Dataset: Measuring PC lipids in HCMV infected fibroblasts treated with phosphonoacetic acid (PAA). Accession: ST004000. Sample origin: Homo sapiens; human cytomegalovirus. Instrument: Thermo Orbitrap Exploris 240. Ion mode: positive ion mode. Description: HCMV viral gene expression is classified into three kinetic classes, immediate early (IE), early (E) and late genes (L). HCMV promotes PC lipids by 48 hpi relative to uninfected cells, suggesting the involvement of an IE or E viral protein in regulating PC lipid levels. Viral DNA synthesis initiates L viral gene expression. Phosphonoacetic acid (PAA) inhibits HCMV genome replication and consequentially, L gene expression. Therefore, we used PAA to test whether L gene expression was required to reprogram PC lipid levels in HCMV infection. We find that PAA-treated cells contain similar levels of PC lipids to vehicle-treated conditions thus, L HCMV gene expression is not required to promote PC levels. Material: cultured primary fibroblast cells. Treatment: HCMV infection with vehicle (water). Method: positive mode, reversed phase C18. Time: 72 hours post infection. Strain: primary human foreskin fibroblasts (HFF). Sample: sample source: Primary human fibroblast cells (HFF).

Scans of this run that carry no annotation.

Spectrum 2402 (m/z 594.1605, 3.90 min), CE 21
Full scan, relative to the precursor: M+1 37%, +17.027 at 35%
质荷比,相对强度
180.183,60
193.050,63
230.086,54
259.771,55
392.185,54
403.660,59
413.855,57
477.169,52
493.327,50
504.899,50
529.872,55
577.134,999
594.159,374

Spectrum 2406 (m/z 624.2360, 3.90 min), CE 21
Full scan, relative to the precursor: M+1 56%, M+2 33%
质荷比,相对强度
111.010,245
203.085,999
221.085,534
239.095,371
262.793,237
295.103,297
369.120,274
516.859,242
519.683,221
624.236,684

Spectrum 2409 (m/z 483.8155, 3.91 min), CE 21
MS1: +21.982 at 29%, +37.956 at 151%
质荷比,相对强度
56.109,834
63.825,831
66.357,911
87.174,995
96.958,803
102.179,947
105.932,999
117.410,761
120.235,904
262.101,777

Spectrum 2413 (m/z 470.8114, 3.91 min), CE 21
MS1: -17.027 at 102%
质荷比,相对强度
50.988,854
76.104,865
79.014,847
100.128,833
317.011,879
369.913,916
427.157,850
455.403,999

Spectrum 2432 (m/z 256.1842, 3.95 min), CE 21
质荷比,相对强度
194.009,128
202.078,67
256.184,999

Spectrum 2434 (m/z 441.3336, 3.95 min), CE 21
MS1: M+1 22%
质荷比,相对强度
96.070,68
161.049,84
176.183,71
202.078,490
219.893,74
276.825,79
315.714,80
360.111,77
441.333,999

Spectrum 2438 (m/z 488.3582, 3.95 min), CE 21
质荷比,相对强度
202.078,999
203.081,202
224.775,201
488.360,443

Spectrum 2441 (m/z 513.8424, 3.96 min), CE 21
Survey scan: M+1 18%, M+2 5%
质荷比,相对强度
202.225,94
203.086,999
229.100,97
231.293,101
258.032,96
408.787,206
426.794,118
471.797,117

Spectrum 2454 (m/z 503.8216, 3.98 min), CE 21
质荷比,相对强度
102.128,691
107.890,293
137.932,228
143.936,214
187.216,250
225.131,211
362.277,999

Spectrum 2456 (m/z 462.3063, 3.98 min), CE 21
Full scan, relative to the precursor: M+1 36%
质荷比,相对强度
60.081,999
71.987,413
83.872,351
108.991,352
143.879,343
249.300,353
287.759,375
452.357,407

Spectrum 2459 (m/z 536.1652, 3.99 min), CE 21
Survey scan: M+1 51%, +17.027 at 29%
质荷比,相对强度
59.930,243
60.954,267
148.003,296
188.127,274
281.052,476
299.062,724
393.310,278
536.165,999

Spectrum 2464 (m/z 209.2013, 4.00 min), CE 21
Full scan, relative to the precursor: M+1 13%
质荷比,相对强度
81.070,16
98.969,16
149.023,26
209.201,999

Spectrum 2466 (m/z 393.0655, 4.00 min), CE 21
质荷比,相对强度
57.070,250
70.094,210
84.999,179
95.009,166
121.084,171
128.153,196
149.023,644
150.027,396
155.895,187
167.034,269
203.085,999
248.915,273
274.129,183
393.066,712

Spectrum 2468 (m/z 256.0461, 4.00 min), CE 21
质荷比,相对强度
88.076,216
194.009,652
203.085,367
256.046,999

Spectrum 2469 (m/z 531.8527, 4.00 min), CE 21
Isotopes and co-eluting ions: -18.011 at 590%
质荷比,相对强度
94.005,864
143.097,856
147.827,777
268.099,896
290.922,855
322.936,999
418.473,867

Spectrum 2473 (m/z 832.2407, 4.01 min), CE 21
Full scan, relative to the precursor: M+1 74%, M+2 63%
质荷比,相对强度
141.874,55
149.045,62
221.085,100
239.095,75
281.051,115
299.062,133
307.945,55
355.070,472
359.028,86
415.036,109
429.088,74
493.715,57
503.109,56
832.240,999

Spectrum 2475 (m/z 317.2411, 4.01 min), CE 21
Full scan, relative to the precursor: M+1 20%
质荷比,相对强度
77.106,305
102.128,999
133.882,295
247.182,334
285.279,330

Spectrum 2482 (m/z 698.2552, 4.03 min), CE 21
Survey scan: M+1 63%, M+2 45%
质荷比,相对强度
105.015,151
108.093,155
125.950,201
177.968,170
214.934,160
221.085,337
239.096,291
280.158,172
281.050,172
295.103,304
299.062,214
369.122,248
524.418,219
698.255,999

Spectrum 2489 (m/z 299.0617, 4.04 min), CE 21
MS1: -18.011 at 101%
质荷比,相对强度
203.085,999
299.062,308

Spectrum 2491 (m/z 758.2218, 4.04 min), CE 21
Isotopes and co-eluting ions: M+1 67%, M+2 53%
质荷比,相对强度
149.045,73
167.055,32
221.084,59
225.042,43
239.095,80
281.051,83
299.062,299
341.017,42
355.070,123
359.029,144
415.037,149
429.088,118
503.106,110
758.221,999

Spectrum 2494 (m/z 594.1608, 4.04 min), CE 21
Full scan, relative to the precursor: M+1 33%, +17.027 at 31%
质荷比,相对强度
78.054,56
80.104,62
300.890,63
309.295,57
377.877,65
518.251,65
577.133,999
594.160,549

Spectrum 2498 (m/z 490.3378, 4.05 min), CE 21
质荷比,相对强度
83.046,679
88.112,999
100.112,892
120.856,795
175.195,730
467.330,814

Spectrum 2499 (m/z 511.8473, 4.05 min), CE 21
质荷比,相对强度
57.063,842
75.973,888
77.075,867
99.997,941
118.105,999
151.852,968
309.069,886
347.790,979

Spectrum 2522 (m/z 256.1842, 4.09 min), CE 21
质荷比,相对强度
194.009,155
256.184,999

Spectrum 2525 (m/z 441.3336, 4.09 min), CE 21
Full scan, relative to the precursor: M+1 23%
质荷比,相对强度
100.105,85
104.981,85
193.167,80
203.085,598
232.128,82
240.904,83
285.103,96
301.158,86
334.278,86
441.333,999

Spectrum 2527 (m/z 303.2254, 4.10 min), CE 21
质荷比,相对强度
65.956,239
75.069,260
102.124,278
102.128,999
133.959,233
151.045,238
293.956,252

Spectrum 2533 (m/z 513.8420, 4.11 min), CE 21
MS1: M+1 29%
质荷比,相对强度
89.060,557
93.915,541
122.895,533
184.073,999
193.097,482
241.112,614
250.101,502
311.771,537
507.140,502

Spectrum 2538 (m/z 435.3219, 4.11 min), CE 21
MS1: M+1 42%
质荷比,相对强度
55.190,826
69.102,996
69.184,924
71.272,695
74.399,890
107.484,785
121.337,897
223.258,999

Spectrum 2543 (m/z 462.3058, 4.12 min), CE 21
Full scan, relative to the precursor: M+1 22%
质荷比,相对强度
60.081,999
65.926,234
80.948,242
236.967,248
301.318,248
462.306,356

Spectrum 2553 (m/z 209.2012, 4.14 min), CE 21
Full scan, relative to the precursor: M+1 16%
质荷比,相对强度
79.909,14
124.934,14
143.134,14
149.023,21
190.088,14
191.181,15
209.201,999

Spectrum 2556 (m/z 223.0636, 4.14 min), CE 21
质荷比,相对强度
65.060,62
66.077,63
103.964,58
116.880,56
149.024,80
200.983,58
203.085,92
207.033,78
223.064,999

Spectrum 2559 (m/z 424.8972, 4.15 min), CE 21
质荷比,相对强度
69.947,303
158.964,999
167.861,319
209.210,328
239.148,386
252.922,291
267.065,290
365.192,376
407.334,372
424.897,729

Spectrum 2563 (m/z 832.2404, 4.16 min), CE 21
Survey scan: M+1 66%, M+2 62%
质荷比,相对强度
149.045,93
221.084,138
225.044,62
236.088,69
239.095,74
281.050,103
281.142,59
299.062,204
355.070,533
429.088,75
597.368,58
613.084,56
832.237,999

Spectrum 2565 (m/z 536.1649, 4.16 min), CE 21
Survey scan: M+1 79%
质荷比,相对强度
82.983,389
105.855,346
124.917,337
244.971,371
290.939,361
299.062,999
394.993,323
536.164,932

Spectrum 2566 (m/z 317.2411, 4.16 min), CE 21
质荷比,相对强度
87.967,291
102.128,999
119.122,252
123.044,269
143.006,310
203.085,408
249.240,273
299.162,272

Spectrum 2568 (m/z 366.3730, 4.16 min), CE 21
质荷比,相对强度
62.947,156
158.835,154
203.085,251
279.920,139
282.909,167
284.292,195
366.373,999

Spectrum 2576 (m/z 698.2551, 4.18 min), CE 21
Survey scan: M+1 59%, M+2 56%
质荷比,相对强度
89.908,151
121.015,155
138.891,159
165.151,156
221.085,269
225.042,256
239.095,295
295.102,200
299.062,215
369.123,278
439.733,167
520.075,161
639.127,172
698.254,999

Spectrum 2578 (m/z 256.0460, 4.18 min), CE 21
质荷比,相对强度
88.076,300
102.091,285
194.009,751
256.046,999

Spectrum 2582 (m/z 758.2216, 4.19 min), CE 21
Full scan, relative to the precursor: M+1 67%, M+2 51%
质荷比,相对强度
149.045,82
167.056,43
221.085,68
225.043,32
239.095,34
281.051,128
299.062,300
341.018,88
355.068,124
359.028,126
415.037,158
429.089,146
503.107,129
758.221,999

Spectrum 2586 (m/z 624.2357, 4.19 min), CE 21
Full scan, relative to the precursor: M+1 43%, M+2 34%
质荷比,相对强度
88.901,306
100.018,300
177.227,317
212.179,304
221.085,436
295.102,535
299.062,465
334.899,323
587.459,359
624.238,999

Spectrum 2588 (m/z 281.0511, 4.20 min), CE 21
质荷比,相对强度
53.045,133
203.085,999
238.297,135
281.052,438

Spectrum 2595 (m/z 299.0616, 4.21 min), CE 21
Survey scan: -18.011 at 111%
质荷比,相对强度
283.048,331
299.062,999

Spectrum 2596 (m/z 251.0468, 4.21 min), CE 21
质荷比,相对强度
98.984,132
114.123,73
185.212,65
223.075,110
251.047,999

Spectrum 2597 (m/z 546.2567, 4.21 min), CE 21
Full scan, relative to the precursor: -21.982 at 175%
质荷比,相对强度
59.038,45
133.086,52
167.980,65
170.110,44
184.073,92
207.998,80
218.855,49
280.081,52
349.832,46
485.202,77
501.411,50
546.255,999

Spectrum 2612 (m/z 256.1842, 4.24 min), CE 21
质荷比,相对强度
194.009,125
256.184,999

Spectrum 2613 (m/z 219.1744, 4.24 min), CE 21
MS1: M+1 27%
质荷比,相对强度
54.946,25
173.969,26
219.174,999

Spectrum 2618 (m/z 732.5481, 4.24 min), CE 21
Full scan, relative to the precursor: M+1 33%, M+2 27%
质荷比,相对强度
89.060,254
117.091,97
133.086,147
177.112,146
183.004,130
184.073,150
184.814,110
568.427,112
732.545,999

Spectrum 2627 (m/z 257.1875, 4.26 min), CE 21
质荷比,相对强度
88.076,67
195.012,89
257.188,999

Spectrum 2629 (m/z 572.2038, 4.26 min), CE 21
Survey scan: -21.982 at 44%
质荷比,相对强度
96.032,705
134.954,668
148.060,712
184.073,999
195.872,723
209.888,952
234.902,661
378.347,830
544.738,700
568.565,761

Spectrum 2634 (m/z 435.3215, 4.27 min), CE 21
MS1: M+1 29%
质荷比,相对强度
95.971,929
98.984,999
146.020,842
195.779,925
259.214,843

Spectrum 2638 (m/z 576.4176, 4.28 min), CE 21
质荷比,相对强度
97.969,257
102.128,999
436.335,331
564.037,322
576.412,407

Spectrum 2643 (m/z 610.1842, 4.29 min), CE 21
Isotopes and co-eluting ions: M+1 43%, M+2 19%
质荷比,相对强度
78.010,74
78.903,63
86.969,67
118.071,77
183.981,66
235.071,64
239.094,109
243.894,65
281.050,81
299.062,110
355.070,686
386.010,72
391.139,72
610.183,999

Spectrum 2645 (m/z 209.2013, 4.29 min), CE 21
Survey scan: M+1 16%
质荷比,相对强度
55.076,10
127.123,11
149.023,29
191.179,20
209.201,999

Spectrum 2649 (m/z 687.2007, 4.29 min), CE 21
质荷比,相对强度
89.931,105
95.101,109
146.171,132
194.983,104
203.085,166
342.018,120
432.089,150
501.743,112
505.143,115
512.405,110
517.661,101
583.598,105
687.200,999

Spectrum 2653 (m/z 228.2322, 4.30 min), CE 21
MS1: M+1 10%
质荷比,相对强度
94.028,18
228.232,999

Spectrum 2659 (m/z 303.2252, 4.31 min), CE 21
质荷比,相对强度
102.128,404
117.987,142
125.001,205
167.134,160
172.056,200
190.192,164
203.085,999

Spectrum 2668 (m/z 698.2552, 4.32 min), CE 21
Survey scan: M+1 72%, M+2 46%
质荷比,相对强度
136.996,178
182.863,164
186.123,164
221.085,213
225.043,211
239.095,375
281.051,151
295.103,326
369.122,317
513.454,183
534.732,152
606.837,195
620.943,182
698.254,999

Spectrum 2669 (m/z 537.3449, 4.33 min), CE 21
质荷比,相对强度
184.073,999
194.184,128
353.950,114
434.230,125
537.345,414

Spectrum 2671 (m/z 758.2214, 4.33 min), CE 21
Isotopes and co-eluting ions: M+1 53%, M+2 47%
质荷比,相对强度
149.045,67
167.055,52
221.084,37
225.042,50
239.095,61
281.051,95
299.062,288
341.018,47
355.070,115
359.028,146
415.037,116
429.088,124
503.108,111
758.222,999

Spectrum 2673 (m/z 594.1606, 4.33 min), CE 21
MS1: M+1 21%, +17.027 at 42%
质荷比,相对强度
103.871,67
156.099,61
171.216,59
215.754,52
244.153,58
577.133,999
590.823,56
594.161,465

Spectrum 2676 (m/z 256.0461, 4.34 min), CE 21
质荷比,相对强度
88.076,295
194.009,555
203.085,551
256.046,999

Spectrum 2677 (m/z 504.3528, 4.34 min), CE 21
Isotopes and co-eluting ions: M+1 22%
质荷比,相对强度
82.104,289
102.128,999
159.849,327
204.126,336
309.904,372
313.187,280
345.082,343
363.285,504
368.971,356

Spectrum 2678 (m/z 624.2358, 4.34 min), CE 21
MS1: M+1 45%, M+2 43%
质荷比,相对强度
113.966,281
116.094,183
203.085,999
221.084,315
239.095,371
295.103,242
304.673,246
314.235,204
513.018,208
624.234,731

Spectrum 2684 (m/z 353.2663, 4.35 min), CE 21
质荷比,相对强度
51.061,81
86.962,76
221.066,76
353.266,999

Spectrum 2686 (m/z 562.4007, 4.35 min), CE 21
质荷比,相对强度
76.105,158
86.087,158
88.112,999
90.878,170
109.043,174
141.108,205
148.058,173
176.134,169
189.841,154
202.090,238
562.402,267

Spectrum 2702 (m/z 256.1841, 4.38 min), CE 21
质荷比,相对强度
88.076,64
194.009,133
256.184,999

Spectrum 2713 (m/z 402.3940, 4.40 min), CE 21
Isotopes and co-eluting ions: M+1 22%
质荷比,相对强度
59.019,19
65.989,16
193.167,16
283.263,65
402.394,999

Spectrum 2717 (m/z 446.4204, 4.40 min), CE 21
质荷比,相对强度
78.087,58
90.983,60
282.346,79
372.456,66
446.420,999

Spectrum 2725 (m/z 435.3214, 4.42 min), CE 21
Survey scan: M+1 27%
质荷比,相对强度
50.888,819
51.852,891
63.794,873
64.088,968
67.473,827
73.566,872
86.489,799
98.984,999
105.289,756
112.662,804
334.417,790
350.289,794

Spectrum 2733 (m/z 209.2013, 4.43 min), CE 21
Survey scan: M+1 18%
质荷比,相对强度
67.942,9
76.908,10
109.101,9
149.023,33
150.096,9
209.201,999

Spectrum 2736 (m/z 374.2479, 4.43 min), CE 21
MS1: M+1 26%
质荷比,相对强度
59.065,725
95.928,908
107.967,947
158.964,989
180.091,954
272.712,999
307.079,915

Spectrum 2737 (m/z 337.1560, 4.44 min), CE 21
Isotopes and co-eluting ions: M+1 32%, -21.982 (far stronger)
质荷比,相对强度
337.105,95
337.156,999
337.236,175
337.332,102

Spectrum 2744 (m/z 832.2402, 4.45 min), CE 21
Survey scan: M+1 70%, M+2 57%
质荷比,相对强度
149.044,82
158.196,57
203.085,276
221.084,69
225.044,62
239.095,58
281.050,61
299.062,167
355.070,435
359.027,53
415.040,71
463.553,53
487.766,54
832.240,999

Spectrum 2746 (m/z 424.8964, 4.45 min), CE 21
质荷比,相对强度
60.014,184
61.041,164
64.977,214
96.994,180
108.905,183
118.961,180
124.994,189
158.964,999
178.885,189
239.148,275
329.085,181
330.902,189
365.194,192
424.896,614

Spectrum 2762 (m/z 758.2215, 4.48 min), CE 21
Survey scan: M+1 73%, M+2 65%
质荷比,相对强度
149.045,106
221.085,65
225.042,61
239.095,46
281.052,146
299.062,332
341.018,90
355.071,146
359.028,156
415.037,162
429.089,177
475.004,38
503.106,117
758.222,999

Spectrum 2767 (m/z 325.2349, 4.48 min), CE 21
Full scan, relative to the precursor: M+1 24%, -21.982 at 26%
质荷比,相对强度
51.166,16
60.177,15
65.247,16
104.169,15
112.635,14
119.614,15
281.359,18
289.232,17
325.235,999

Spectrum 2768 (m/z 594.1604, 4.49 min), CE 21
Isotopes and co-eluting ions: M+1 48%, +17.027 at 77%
质荷比,相对强度
207.902,120
370.126,110
387.070,100
577.134,999
594.161,457

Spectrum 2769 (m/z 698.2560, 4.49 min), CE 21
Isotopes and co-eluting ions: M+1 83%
质荷比,相对强度
78.969,168
221.084,489
239.095,495
295.104,403
299.060,182
369.123,427
613.550,203
621.882,190
698.256,999

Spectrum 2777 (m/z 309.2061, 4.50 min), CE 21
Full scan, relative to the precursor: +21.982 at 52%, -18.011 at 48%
质荷比,相对强度
221.117,501
281.212,238
309.206,999

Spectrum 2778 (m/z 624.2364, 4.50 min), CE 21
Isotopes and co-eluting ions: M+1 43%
质荷比,相对强度
203.085,999
225.044,250
239.095,257
239.744,194
295.103,320
369.121,186
480.195,189
624.236,570

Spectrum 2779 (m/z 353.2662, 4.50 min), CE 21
质荷比,相对强度
202.126,64
279.152,54
300.106,55
353.266,999

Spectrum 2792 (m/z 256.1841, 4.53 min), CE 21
质荷比,相对强度
88.076,83
194.009,126
256.184,999

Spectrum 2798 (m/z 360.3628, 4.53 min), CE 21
质荷比,相对强度
53.910,32
57.947,29
78.959,36
118.086,41
220.771,37
360.365,999

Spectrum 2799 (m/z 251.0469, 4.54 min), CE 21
质荷比,相对强度
98.984,69
139.171,39
223.075,73
251.047,999

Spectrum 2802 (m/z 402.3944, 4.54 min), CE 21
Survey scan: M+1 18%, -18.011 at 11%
质荷比,相对强度
60.969,13
203.086,82
239.227,13
283.264,24
402.394,999

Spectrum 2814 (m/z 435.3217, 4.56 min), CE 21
质荷比,相对强度
69.010,748
98.984,999
190.171,842
401.187,728
421.771,788

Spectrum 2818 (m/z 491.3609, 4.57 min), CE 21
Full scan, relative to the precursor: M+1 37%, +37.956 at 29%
质荷比,相对强度
91.060,38
102.128,289
184.073,999
491.360,549

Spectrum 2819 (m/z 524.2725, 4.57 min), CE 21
质荷比,相对强度
65.070,31
160.983,24
167.980,67
184.073,719
185.077,224
186.078,145
203.085,140
305.887,26
339.290,89
388.302,29
412.166,29
441.860,31
481.232,72
524.272,999

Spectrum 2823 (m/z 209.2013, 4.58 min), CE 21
质荷比,相对强度
94.937,8
125.957,9
128.960,8
149.024,37
186.860,8
209.201,999

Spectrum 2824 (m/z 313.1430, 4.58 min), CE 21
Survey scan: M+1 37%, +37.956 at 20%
质荷比,相对强度
57.989,287
91.054,651
202.065,439
218.994,314
281.050,386
299.062,999

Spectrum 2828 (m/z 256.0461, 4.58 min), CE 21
质荷比,相对强度
88.076,477
194.009,682
256.046,999
